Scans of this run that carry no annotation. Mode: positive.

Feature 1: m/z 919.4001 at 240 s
338.184 = 40%; 575.317 = 63%; 655.307 = 40%; 789.986 = 64%; 919.395 = 100%

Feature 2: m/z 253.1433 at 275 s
167.080 = 2%; 197.091 = 2%; 208.089 = 2%; 209.091 = 1%; 210.101 = 6%; 222.099 = 2%; 237.113 = 29%; 238.116 = 11%
241.084 = 4%; 253.144 = 100%

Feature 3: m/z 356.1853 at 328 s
340.154 = 13%; 341.163 = 15%; 356.187 = 100%

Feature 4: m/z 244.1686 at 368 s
120.042 = 2%; 130.062 = 2%; 131.069 = 2%; 158.056 = 2%; 159.067 = 42%; 160.072 = 8%; 168.080 = 2%; 172.075 = 14%
173.079 = 11%; 184.074 = 18%; 185.081 = 6%; 186.086 = 4%; 242.153 = 17%; 244.168 = 100%

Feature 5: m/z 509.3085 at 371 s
159.068 = 7%; 160.074 = 5%; 242.152 = 5%; 244.169 = 76%; 245.172 = 8%; 264.134 = 12%; 266.150 = 100%; 267.155 = 23%
268.168 = 96%; 269.171 = 19%; 284.163 = 4%

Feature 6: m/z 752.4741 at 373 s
266.150 = 100%; 267.154 = 18%; 268.157 = 6%; 284.166 = 5%; 384.718 = 5%; 394.730 = 5%; 506.805 = 8%; 507.307 = 8%
509.312 = 38%; 510.317 = 10%; 511.314 = 11%

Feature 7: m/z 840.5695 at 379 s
355.265 = 8%; 356.266 = 11%; 357.272 = 7%; 373.275 = 5%; 374.277 = 6%; 426.320 = 4%; 427.325 = 4%; 428.325 = 5%
431.277 = 100%; 432.280 = 28%; 433.281 = 4%; 449.284 = 6%; 820.598 = 4%; 840.569 = 18%

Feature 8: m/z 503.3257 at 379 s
159.069 = 2%; 244.169 = 100%; 245.172 = 16%; 260.164 = 66%; 261.167 = 12%; 262.170 = 2%

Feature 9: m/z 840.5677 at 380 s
355.263 = 7%; 356.266 = 7%; 357.267 = 4%; 374.278 = 8%; 375.280 = 3%; 427.325 = 5%; 428.328 = 4%; 431.277 = 100%
432.279 = 27%; 433.284 = 5%; 449.287 = 3%; 819.586 = 5%; 820.592 = 3%; 840.566 = 15%

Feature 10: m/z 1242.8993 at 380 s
355.263 = 42%; 356.266 = 9%; 373.272 = 91%; 374.278 = 22%; 375.277 = 13%; 391.283 = 12%; 392.285 = 6%; 426.320 = 54%
427.325 = 19%; 817.581 = 37%; 818.587 = 17%; 834.607 = 100%; 835.608 = 35%; 836.612 = 10%

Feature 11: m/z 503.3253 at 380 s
244.169 = 100%; 245.172 = 21%; 246.173 = 2%; 260.164 = 63%; 261.167 = 11%

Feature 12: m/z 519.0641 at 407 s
258.185 = 51%; 259.188 = 12%; 260.164 = 100%; 261.166 = 19%; 262.168 = 3%

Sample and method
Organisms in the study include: Pseudomonas, Stenotrophomonas, Achromobacter
Mass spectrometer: maXis
Study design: Microbial isolates from cystic fibrosis lungs (Pseudomonas, Stenotrophomonas, Achromobacter) were profiled by LC-MS. Runs include cultures on different media, with no defined treatment comparison.
Material: bacterial culture
Health: cystic fibrosis lung isolate
Study: MicrobialIsolates CFlungs
